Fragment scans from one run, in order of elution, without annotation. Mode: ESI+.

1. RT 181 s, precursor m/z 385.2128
m/e: 86.0933,87.0430,107.0498,121.0666,122.0684,137.0466,149.0598,150.0691,156.0786,197.0840,202.0873,206.1284,220.0233,220.1333,221.1366,237.1594,238.1619,280.1952,295.0906,305.1881,311.0758,347.1881,351.2167,352.1860,361.1510,365.1547,365.1999,366.2252,367.1730,370.1689,381.1753,383.1714,383.2030,383.2734,383.2966,385.2121
INTENSITY: 1,1,3,8,1,1,11,2,1,2,1,2,1,51,7,46,5,2,1,2,1,1,1,1,1,1,1,2,2,2,1,3,7,2,1,100

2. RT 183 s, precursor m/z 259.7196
m/e: 105.0684,112.0771,121.1000,133.0988,139.1210,140.1075,145.0989,147.1151,149.1301,155.1216,157.0992,159.1161,161.1347,165.1302,171.0642,173.1483,175.1487,179.1428,187.1450,189.1688,192.1571,196.1705,199.1490,233.1966,234.1838,236.2007,242.2101,243.2132,250.7145,251.1747,251.2166,251.7168,254.2024,259.7201
INTENSITY: 9,6,7,5,5,10,8,11,9,4,5,14,5,5,4,6,6,9,5,7,5,5,5,34,6,11,83,5,100,7,48,13,4,24

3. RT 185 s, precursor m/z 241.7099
m/e: 83.0853,84.0807,107.0516,110.0698,111.0766,129.0711,130.1427,131.0809,136.0882,146.1678,147.1211,153.1313,156.0732,159.1171,168.1072,179.1061,181.1510,183.0970,188.1606,197.0685,211.1456,212.1900,214.1786,215.1557,217.0964,219.1154,223.1302,225.1518,232.1946,233.1983,235.1343,239.8382,240.0577
INTENSITY: 43,46,46,78,46,48,49,48,44,43,68,54,79,100,46,78,46,46,51,43,46,52,54,64,43,71,91,46,51,65,59,56,48

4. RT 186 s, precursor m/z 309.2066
m/e: 79.0564,81.0688,95.0824,107.0870,109.0648,117.0924,119.0874,125.0995,126.0910,135.1147,145.1038,147.0477,147.0791,148.0797,159.1175,162.1010,169.0743,185.1273,187.1121,189.1144,190.1519,192.0845,209.1199,213.1722,220.1190,246.1851,262.0749,273.1844,291.2033,292.1966,293.2107,294.1196,302.2018,307.1490,307.1810,309.2096
INTENSITY: 17,20,17,17,23,45,16,21,27,22,29,17,24,26,36,16,15,16,16,36,21,18,24,30,15,16,20,26,31,25,27,17,17,23,19,100

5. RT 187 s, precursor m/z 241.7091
m/e: 77.0377,81.0721,93.0597,105.0696,112.1136,121.0685,123.0459,133.1009,135.0318,138.1068,145.1056,151.1201,153.1306,166.0783,167.0850,171.1503,179.1062,185.1342,189.1043,208.1426,215.1410,219.0986,219.1823,232.1766,232.1977,233.2027,240.1217
INTENSITY: 34,62,34,41,60,46,37,100,38,43,44,38,34,39,37,57,57,37,34,49,37,37,56,56,59,56,45

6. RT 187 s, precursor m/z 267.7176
m/e: 81.0713,83.0858,93.0705,95.0870,105.0692,135.1186,145.0986,155.0834,159.1185,169.0995,178.1415,184.1476,186.1586,193.1548,194.1610,197.1341,199.1601,202.1707,232.1869,241.2023,242.2083,246.1852,250.2079,251.1789,257.7264,258.7109,259.2115,259.7093
INTENSITY: 5,5,5,6,6,4,5,6,6,5,4,5,5,13,7,5,6,4,20,52,6,5,99,5,4,100,37,5

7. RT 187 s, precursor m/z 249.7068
m/e: 79.0524,81.0715,83.0827,95.0873,107.0849,109.1022,119.0888,123.1055,131.0844,132.1090,135.1218,147.1158,149.1335,157.1014,159.1145,169.1107,171.1210,175.1493,185.1474,187.1456,192.1552,204.1650,217.1137,221.1514,225.1395,232.1347,232.1897,233.1546,239.1498,241.1978,242.2098,248.1140
INTENSITY: 21,53,27,21,50,32,25,18,23,20,26,40,20,27,48,18,33,21,18,27,18,22,24,22,22,18,18,48,21,100,46,36

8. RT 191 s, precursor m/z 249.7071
m/e: 93.0702,95.0887,105.0349,121.0644,128.0629,133.1028,135.1193,145.1052,147.1172,149.0910,153.0915,153.1336,161.1388,163.0689,169.1012,169.1350,172.1483,174.0977,175.1125,178.0874,179.0831,186.1403,187.1487,201.0631,204.1003,228.1365,231.1262,232.1891,233.1542,241.1991,241.7696,242.2137
INTENSITY: 33,100,43,34,33,67,31,46,61,44,49,37,33,38,60,40,84,32,31,33,40,33,68,62,31,37,33,58,53,63,31,31

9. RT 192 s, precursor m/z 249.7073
m/e: 81.0729,106.0936,107.0947,119.0836,122.1589,130.1416,131.0916,145.0800,155.0885,159.1142,161.1291,168.1432,171.1484,174.9894,179.0759,186.1120,193.0517,200.1145,203.1162,205.1638,207.1688,218.1372,228.1164,233.1166,233.1476,237.1440,241.1793,241.1923,242.2135,243.0983,248.1484
INTENSITY: 43,46,42,51,61,53,50,41,51,43,54,42,42,45,43,47,39,46,42,51,49,62,45,58,100,46,42,55,50,45,49

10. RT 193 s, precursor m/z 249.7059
m/e: 84.0820,93.0674,105.0708,119.0850,121.1001,125.0936,128.0637,133.0937,138.0181,146.1233,147.1143,149.1042,157.1011,158.0974,159.1386,160.0733,173.0412,179.0840,187.0748,199.1041,215.1001,218.0988,219.1841,221.1493,225.1261,228.0479,233.1595,239.0809,241.2058,242.2106,248.1249,248.1608
INTENSITY: 42,32,46,58,80,32,34,46,34,33,36,41,32,36,33,55,42,56,32,45,40,52,35,40,40,36,59,33,100,36,47,82

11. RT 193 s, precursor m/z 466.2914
m/e: 84.0801,93.0718,116.0715,142.0813,149.0590,150.0583,156.0779,173.0960,175.1081,180.1026,183.0818,185.1323,207.1160,213.1230,251.1815,263.0878,269.1327,285.1552,305.2089,317.2424,343.1672,344.1720,390.2174,420.2791,421.2943,431.3118,448.2936,449.1799,449.2484,449.3180,463.2586,463.2936,464.2005,464.2757,464.3184,466.2934
INTENSITY: 5,4,4,4,4,8,13,4,3,12,3,4,4,4,3,3,7,6,4,4,6,18,3,5,4,3,5,4,4,7,4,4,5,16,4,100

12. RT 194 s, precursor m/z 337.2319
m/e: 109.1016,112.1135,129.1398,130.1380,143.1362,147.1148,153.0914,166.0854,172.0774,198.1663,201.1127,203.2264,215.1850,216.1938,223.2022,229.1537,233.1976,252.1191,270.2382,270.7393,271.2423,272.2106,275.1727,279.2409,279.7366,280.2415,288.2494,288.7483,303.2316,315.1365,319.2178,321.7604,323.2203,335.1226,335.2029,335.7257
INTENSITY: 6,11,14,4,8,3,3,3,3,3,5,7,5,4,3,4,14,3,100,20,7,3,3,19,7,3,54,23,4,4,4,3,3,4,3,3

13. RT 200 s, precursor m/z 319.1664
m/e: 84.0431,84.0793,95.0866,120.0798,133.0641,133.1037,134.0594,135.1181,136.0769,147.1207,148.0759,150.0935,151.0842,166.0863,194.0810,195.0859,197.0685,233.1510,243.7502,244.1024,251.1720,273.1587,291.1653,291.1898,292.1735,299.1365,300.1014,300.1364,301.1085,301.1584,301.2198,301.6865,302.1630,309.7453,310.1678,317.1558
INTENSITY: 7,15,7,12,16,8,7,10,12,9,100,11,9,63,74,9,8,8,8,7,8,10,10,15,8,7,9,13,9,37,9,7,18,9,9,29

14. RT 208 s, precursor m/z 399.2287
m/e: 86.0984,105.0715,107.0474,121.0664,126.0253,137.0556,149.0579,180.1025,183.0781,189.1219,217.1259,231.1353,234.1490,235.0715,237.1625,248.1193,251.1776,272.1464,275.1340,295.0701,297.1217,323.2470,334.2298,362.1711,363.1819,380.2469,381.3183,382.1742,382.2301,382.3031,389.1741,397.1456,397.2039,397.2543,397.2977,399.2279
INTENSITY: 23,7,7,26,8,8,10,8,9,9,8,9,28,9,15,9,55,8,7,8,7,7,8,8,9,8,9,8,8,9,10,10,14,46,18,100

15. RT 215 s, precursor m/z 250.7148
m/e: 81.0724,83.0856,105.0684,106.0959,107.0899,112.0771,119.0834,140.1087,146.1044,147.1138,148.1261,149.1362,159.1204,161.1343,168.1376,171.1207,173.1464,178.1441,185.1342,187.1075,187.1522,189.1649,198.1588,199.1458,204.1366,207.1425,209.1886,233.1960,239.1821,240.1592,242.1693,242.2108
INTENSITY: 6,9,7,8,11,6,9,6,5,9,7,6,12,7,6,8,6,7,13,5,7,5,9,9,7,5,6,98,11,5,6,100

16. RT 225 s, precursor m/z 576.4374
m/e: 100.0763,126.0950,162.0877,164.0727,171.1200,171.1465,180.1035,187.1056,189.1232,245.1530,253.1912,313.1599,355.1129,446.3258,447.3368,448.3258,449.3447,460.3391,462.3571,477.3641,519.3170,531.2697,558.2490,558.3431,558.4214,559.4164,560.4188,562.2893,573.2911,573.3647,573.7957,574.2540,574.3128,574.3542,574.4291,576.4395
INTENSITY: 2,1,1,1,1,1,1,1,1,1,1,1,1,9,1,2,2,2,1,3,1,1,1,2,2,3,3,1,2,2,1,2,3,3,4,100

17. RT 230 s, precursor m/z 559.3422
m/e: 199.1456,213.1611,293.2254,319.2455,337.2567,408.3260,409.3323,412.3271,425.3542,426.3553,432.3474,443.3633,444.3636,461.3737,462.3766,463.3790,479.3840,480.3896,542.4431,557.1867,557.3947,559.3403
INTENSITY: 1,1,1,2,1,5,2,1,10,4,1,14,6,100,29,3,17,5,1,1,10,6

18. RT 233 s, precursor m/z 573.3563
m/e: 137.0655,145.0650,147.1188,168.1395,175.1160,175.1429,185.1247,185.1657,211.1495,217.1603,227.1443,227.1858,229.1432,235.1494,313.2208,319.2412,337.2537,439.3696,440.3727,457.3791,458.3284,458.3829,459.3875,475.3042,475.3897,476.3937,477.4006,493.3982,494.4013,495.4037,560.4422,570.2967,570.3472,571.2642,571.3097,571.4205
INTENSITY: 2,2,2,3,2,2,2,2,3,2,2,2,2,2,2,3,7,30,5,22,2,6,3,2,100,34,6,25,6,2,3,3,2,3,4,3

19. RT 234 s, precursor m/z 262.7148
m/e: 81.0714,84.0835,95.0831,100.0752,109.1093,117.0712,118.0720,145.0654,145.1010,147.1168,149.0325,149.1306,158.0960,161.0826,169.1203,175.1200,189.1603,192.1415,214.8209,215.1809,216.0907,216.1409,217.0934,228.0220,229.1898,239.1218,244.1092,252.1529,261.0645,261.1073,262.7150
INTENSITY: 9,13,8,12,9,8,8,9,8,18,8,8,10,9,10,10,8,10,8,12,16,9,8,10,8,8,10,11,11,25,100

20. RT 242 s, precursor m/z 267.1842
m/e: 85.0142,85.0833,87.8828,133.1003,145.0872,145.1026,156.0789,156.1176,173.1264,174.0896,177.1540,192.0840,198.1721,203.1420,206.1162,212.1731,221.1782,224.1098,226.1729,227.1684,233.1906,235.1736,236.1783,241.0503,242.1422,243.1189,244.0392,244.1710,249.1725,251.1854,253.1151,257.1312
INTENSITY: 10,10,11,10,11,11,18,13,11,12,12,10,29,14,17,24,14,9,47,10,12,100,19,9,9,13,9,10,44,11,15,17

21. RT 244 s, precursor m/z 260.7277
m/e: 83.0825,93.0688,95.0769,114.0606,119.0844,135.1188,146.1230,147.1183,151.0869,156.0843,160.1436,161.1348,182.0201,190.1284,199.1691,201.1600,209.1721,215.1784,216.1152,216.1973,220.1666,221.1746,223.1175,233.1961,236.0847,236.2000,239.1202,242.2064,243.2171,243.7286,246.1366,251.2139,251.7191,259.1754
INTENSITY: 37,37,23,22,36,23,22,21,31,37,37,34,25,25,31,22,21,44,28,28,21,31,22,23,22,30,31,57,100,25,28,50,57,53

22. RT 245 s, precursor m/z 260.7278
m/e: 83.0845,119.0887,130.0556,135.1194,159.1357,173.1483,175.1505,181.1226,183.1067,183.1310,193.1702,199.1642,205.1726,230.1403,242.2119,243.1915,243.2180,243.7268,246.1790,251.7304,252.1702,255.2269,259.1520
INTENSITY: 37,71,38,38,56,38,63,48,43,59,41,56,64,47,87,37,100,86,53,35,57,43,52

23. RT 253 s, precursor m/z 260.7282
m/e: 81.0706,92.0638,95.0528,95.0874,109.1023,116.0989,132.1076,133.1026,146.1021,149.1322,152.1294,153.1375,154.1243,161.0128,161.1335,193.1629,200.2048,202.1821,209.0898,209.1870,214.1693,222.1812,229.1561,234.2097,239.1910,243.2177,249.2059,257.1935,259.1091,259.2089
INTENSITY: 19,7,7,7,11,8,11,19,10,18,12,13,7,7,7,8,36,7,8,15,7,9,7,20,7,100,7,9,10,13

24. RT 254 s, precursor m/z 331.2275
m/e: 81.0704,121.1023,131.0861,135.1171,137.0546,145.1015,147.1169,149.0583,149.1267,151.0768,161.1310,163.0740,163.1756,165.0915,171.0963,175.1538,198.0811,203.1046,206.1214,219.1372,237.1344,249.1503,255.2093,257.1331,265.1432,270.0562,271.2031,285.1553,285.2196,295.2072,296.2053,310.6748,313.2169,314.2184,315.0564,331.2312
INTENSITY: 26,20,35,34,23,17,30,30,15,26,37,14,13,16,13,16,13,36,16,15,13,26,30,15,13,17,14,16,18,34,16,16,43,17,16,100

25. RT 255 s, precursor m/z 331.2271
m/e: 107.0873,123.0437,133.1002,134.1082,137.0556,147.1175,149.0604,149.0961,149.1364,155.0707,157.0991,158.0998,161.1314,163.1516,173.1341,175.1514,189.0873,198.0920,199.1573,203.1009,203.1476,231.1300,236.1296,257.1515,272.1217,280.1321,295.2258,295.7874,311.1723,313.2122,315.0473,315.1327,322.7430,329.2208,329.2896,331.2249
INTENSITY: 8,9,10,8,7,9,17,15,17,8,12,9,17,10,10,12,7,10,9,13,8,7,8,9,9,7,7,8,10,16,11,11,8,8,9,100

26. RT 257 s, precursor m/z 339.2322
m/e: 95.0866,100.0936,107.0868,109.0639,133.1008,143.0834,145.0992,161.0999,169.1060,171.1194,182.1072,185.1310,187.1176,187.1490,203.1825,206.1181,216.1505,225.0521,229.1247,231.1371,231.1789,257.1528,259.1872,277.2114,283.1638,284.1770,288.1345,292.1436,319.2200,321.1900,321.2262,322.3319,337.1102,337.2000,337.2435,339.2346
INTENSITY: 18,14,17,18,30,13,19,14,16,13,17,14,16,16,17,14,17,14,31,24,13,61,13,20,13,16,14,19,29,20,36,15,15,28,34,100

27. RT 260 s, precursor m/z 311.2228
m/e: 121.0998,123.1187,127.0246,135.0882,135.1171,153.0836,153.1056,159.1182,166.1257,175.1193,186.1086,187.1286,188.1546,190.9581,193.1582,205.1204,212.1056,220.1170,221.0277,247.1658,252.1613,256.1834,269.0238,272.1377,275.1651,275.1998,276.2058,277.1438,292.2140,293.1594,293.2110,294.2205,294.2700,301.2035,304.1500,309.1620
INTENSITY: 34,18,15,14,26,11,12,13,17,13,11,17,11,15,12,18,14,12,13,13,19,12,15,13,11,32,25,11,15,11,100,20,13,16,14,13

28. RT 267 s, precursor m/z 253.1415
m/e: 81.0684,97.9831,105.0718,107.0877,114.0605,122.0675,128.0830,141.0613,143.1123,145.0607,147.0678,154.1103,156.0725,160.1237,173.0945,183.1364,185.0367,185.1300,189.1259,200.0284,206.1599,208.1720,217.1906,231.1788,233.1642,234.0230,235.1296,235.1561,243.1258,244.2161,248.8394,249.0245,249.1157,250.2204,251.1738,253.1378
INTENSITY: 3,5,6,3,3,3,3,5,4,6,4,6,4,8,4,8,3,3,4,4,5,3,4,3,5,3,3,3,5,3,3,4,4,3,4,100

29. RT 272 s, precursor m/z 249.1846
m/e: 81.0706,91.0382,93.0700,95.0861,107.0866,111.0814,115.0486,119.0820,121.0666,121.1011,122.1024,132.0720,135.1191,145.0980,145.1313,147.1232,149.0958,152.1157,157.1182,161.1362,163.1167,167.0937,171.1144,181.1416,196.1003,200.8224,202.0668,207.1154,213.1634,217.1482,219.1287,228.1861,231.1879,232.0614,238.1287,249.1829
INTENSITY: 5,4,5,5,11,4,4,7,7,15,5,6,5,5,4,6,10,5,5,10,6,6,5,5,6,6,9,7,9,4,10,5,9,5,10,100

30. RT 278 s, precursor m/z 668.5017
m/e: 149.0575,150.0651,159.1162,163.1134,184.0755,191.0808,200.0957,204.1062,206.1179,207.1218,238.7913,257.1328,264.2091,275.0830,277.1933,414.3345,428.3517,432.3506,446.3627,502.4337,582.2946,632.3857,632.4701,649.3758,650.4116,650.4866,651.4875,652.4863,664.4787,665.2871,665.3986,665.4796,666.1891,666.3798,666.4846,668.4991
INTENSITY: 1,1,1,1,1,1,1,1,41,5,1,1,1,1,3,2,2,2,2,1,1,1,2,2,2,10,4,1,1,1,2,2,1,2,15,100

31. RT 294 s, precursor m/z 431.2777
m/e: 85.0312,86.0957,93.0704,95.0871,125.0998,131.0878,133.0998,145.1050,147.1189,157.1008,159.1164,165.0944,173.1339,188.1485,199.1492,205.1259,209.1315,231.1741,237.1078,249.1794,250.1881,255.2156,265.1786,293.1753,337.2530,352.2289,355.2614,356.2697,373.2728,389.2825,413.3049,414.3110,428.3040,429.3040,429.3702,431.2749
INTENSITY: 9,3,5,3,3,3,4,4,4,4,5,3,4,4,3,3,4,3,5,5,5,4,3,5,6,3,12,3,11,4,9,3,20,99,4,100

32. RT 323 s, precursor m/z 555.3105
m/e: 85.0264,117.0901,119.0867,121.1018,131.0714,135.1174,144.1047,149.1311,161.1136,180.1044,187.1470,189.1671,203.1764,243.1494,284.0893,333.2106,357.2758,394.2961,449.2425,455.3193,456.3138,457.3435,483.3007,513.3149,516.3160,523.3647,536.3776,537.3201,540.0280,552.3168,552.3508,552.3868,553.2521,553.3350,553.3845,555.3115
INTENSITY: 5,3,5,4,4,6,8,3,3,5,4,6,6,6,4,11,6,4,3,5,6,5,4,3,4,4,4,4,3,4,7,5,3,9,3,100

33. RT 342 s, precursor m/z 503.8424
m/e: 119.0848,123.1152,135.1161,159.1184,165.0967,173.0982,177.0185,185.1322,197.1366,199.1470,202.1208,218.1512,355.7886,382.8130,394.3135,395.1115,401.3349,409.8326,410.3333,410.8364,418.8367,419.3409,419.8452,427.8457,428.3448,428.8456,437.3512,445.8617,467.3177,471.3190,483.3190,485.3209,488.3333,501.3255,501.3669,502.2167
INTENSITY: 7,8,10,8,10,10,11,8,8,9,25,9,9,7,12,8,10,91,64,23,63,33,10,100,43,19,9,7,9,9,12,8,10,20,15,8

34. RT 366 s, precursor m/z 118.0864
m/e: 117.0719,117.3448,118.0865
INTENSITY: 10,3,100

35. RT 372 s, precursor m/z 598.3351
m/e: 121.1046,143.0840,146.0605,147.0630,157.0994,162.0552,171.1135,180.1009,190.0501,208.0286,208.0625,209.0627,213.1640,226.0943,239.1848,245.0905,245.1507,337.2476,355.2624,356.2718,373.2732,374.6986,417.6904,462.2686,494.3052,514.3301,562.2717,563.3337,564.4111,573.2775,575.3207,580.3490,595.3776,596.3037,596.3887,598.3431
INTENSITY: 4,3,37,3,3,35,4,3,37,7,100,12,4,3,3,3,4,5,44,4,4,3,4,7,3,3,4,4,6,5,3,4,6,4,5,8

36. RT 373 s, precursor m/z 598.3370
m/e: 116.0501,119.0879,144.0415,146.0596,159.1215,161.1321,162.0551,163.0580,169.1010,171.1157,190.0484,191.0513,199.1483,208.0604,209.0625,225.1640,239.1801,245.1497,254.1975,309.1421,337.2536,338.2546,355.2630,356.2671,373.2715,498.2604,562.3260,573.2675,575.3167,577.3333,580.3323,595.3282,595.3658,595.4131,596.3822,598.3370
INTENSITY: 4,3,4,14,3,4,77,5,2,3,27,3,4,100,8,4,4,3,2,3,5,4,53,16,5,2,4,3,3,2,6,3,2,3,3,6

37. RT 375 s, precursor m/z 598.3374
m/e: 119.0844,146.0584,157.1024,159.1171,162.0549,162.1134,163.0575,173.1333,175.1475,190.0106,190.0500,208.0602,209.0624,227.1835,239.1777,245.1527,254.2048,255.2081,273.1876,285.1075,303.1728,337.2462,355.2631,356.2648,373.2755,562.3080,563.3292,564.3046,577.3017,580.3220,581.3224,595.3416,595.3921,596.3317,596.3940,598.3414
INTENSITY: 1,2,1,2,46,1,5,1,1,1,15,100,9,2,1,1,2,2,1,1,2,2,33,7,2,5,2,1,1,4,1,2,1,2,2,3

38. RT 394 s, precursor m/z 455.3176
m/e: 95.0847,104.1071,109.1024,119.0895,121.1027,133.1019,135.1155,145.1006,149.1328,157.1013,159.1161,161.1323,173.1348,175.1467,177.1649,184.0726,187.1503,188.1519,189.1653,201.1586,203.1805,205.1602,215.1806,221.1266,285.2464,391.3025,409.3005,421.2980,437.3044,439.3190,440.3353,441.2980,441.3356,453.2838,453.3345,455.3177
INTENSITY: 19,28,15,14,30,28,18,11,11,17,14,13,27,16,16,35,25,14,37,15,12,15,18,13,23,11,12,11,23,25,12,13,17,12,25,100

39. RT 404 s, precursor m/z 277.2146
m/e: 79.0599,84.0821,93.0705,95.0848,102.0573,109.1034,121.0195,121.0969,135.1003,135.1171,136.1271,139.1099,149.0942,176.1108,186.0935,187.0987,193.1203,195.1441,202.1196,204.0480,207.0939,207.1333,213.2302,221.1139,231.1786,232.1253,240.1535,244.1303,246.9887,248.1106,248.1465,250.0377,254.1850,259.1648,268.1342,277.2162
INTENSITY: 15,13,30,18,13,18,11,19,18,41,12,11,15,12,11,18,15,12,12,12,12,12,17,13,15,32,12,11,12,14,12,24,27,13,34,100

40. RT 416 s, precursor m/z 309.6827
m/e: 106.0570,147.1133,161.1309,164.0960,192.0997,192.1346,198.9381,203.1118,216.1093,222.0454,231.1098,233.1963,239.1392,248.1442,250.1576,257.1465,259.1638,261.9071,266.1452,285.1671,287.1798,288.6813,288.7094,289.1859,290.1424,291.1299,291.1833,296.1723,296.6808,298.1746,298.6791,299.1833,299.6757,307.1794,307.6867,308.1643
INTENSITY: 7,18,13,7,9,10,9,11,9,8,9,7,12,40,11,23,10,9,11,9,12,23,9,10,7,8,9,17,9,100,35,32,8,28,13,10

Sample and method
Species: Mus musculus
MS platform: Bruker impact HD (Q-TOF)
Run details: time: embryonic day 17.5; material: cecum
Title: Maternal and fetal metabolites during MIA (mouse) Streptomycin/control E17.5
